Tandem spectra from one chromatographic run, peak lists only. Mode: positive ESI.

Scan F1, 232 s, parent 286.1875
159.0680;100,
162.0547;30,
172.0769;33,
174.0535;23,
175.0641;85,
176.0644;30,
183.0712;24,
184.0765;79,
198.0887;68,
202.0826;21

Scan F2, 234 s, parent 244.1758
130.0628;4,
159.0675;100,
160.0725;15,
172.0760;46,
173.0784;9,
175.0652;5,
184.0746;35,
185.0933;4,
202.0944;4,
242.1522;21

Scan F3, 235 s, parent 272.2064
146.0564;8,
159.0674;100,
160.0696;25,
172.0756;56,
175.0623;9,
184.0745;71,
185.0822;33,
186.0890;15,
198.0875;13,
270.1856;79

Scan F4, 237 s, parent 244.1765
146.0559;4,
158.0585;4,
159.0674;100,
160.0714;14,
161.0742;2,
172.0750;36,
173.0806;10,
184.0762;3,
186.0552;10,
200.0703;3

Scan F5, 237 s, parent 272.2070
159.0676;74,
160.0731;13,
168.0803;18,
172.0748;58,
175.0617;17,
184.0746;58,
185.0812;34,
198.0898;10,
199.0941;9,
270.1837;100

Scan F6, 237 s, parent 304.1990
147.0638;7,
159.0647;26,
160.0727;12,
176.0706;7,
183.0704;11,
184.0765;8,
186.0530;14,
198.0866;10,
286.1796;100,
287.1820;35

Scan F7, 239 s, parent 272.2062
146.0638;8,
159.0676;62,
160.0721;9,
172.0740;53,
173.0802;11,
175.0628;14,
184.0754;51,
185.0811;34,
186.0883;9,
270.1852;100

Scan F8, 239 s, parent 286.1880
159.0676;72,
172.0773;23,
175.0641;100,
184.0773;28,
185.0815;21,
188.0672;23,
198.0893;86,
199.0932;17,
212.1120;28,
284.1999;17

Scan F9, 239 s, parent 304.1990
117.0684;8,
130.0596;7,
159.0684;26,
160.0763;13,
175.0645;24,
184.0763;19,
188.0718;7,
198.0882;21,
286.1783;100,
287.1819;25

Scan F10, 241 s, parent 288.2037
159.0686;100,
162.0527;27,
172.0753;37,
175.0611;82,
184.0757;35,
188.0751;37,
198.0917;37,
199.0964;26,
212.1111;33,
286.1816;64

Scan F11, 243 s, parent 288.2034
147.0681;24,
159.0672;72,
162.0547;18,
172.0750;33,
175.0629;95,
176.0647;19,
184.0745;53,
186.0607;19,
198.0898;54,
286.1785;100

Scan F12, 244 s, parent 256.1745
147.0668;16,
158.0556;10,
159.0647;21,
172.0737;19,
175.0652;43,
184.0663;18,
186.0529;100,
187.0611;11,
188.0618;13,
202.0880;12

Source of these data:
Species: Pseudomonas aeruginosa
Instrument: microTOF LC
Genotype: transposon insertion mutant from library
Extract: ethyl acetate/methanol
Strain: PA14
Data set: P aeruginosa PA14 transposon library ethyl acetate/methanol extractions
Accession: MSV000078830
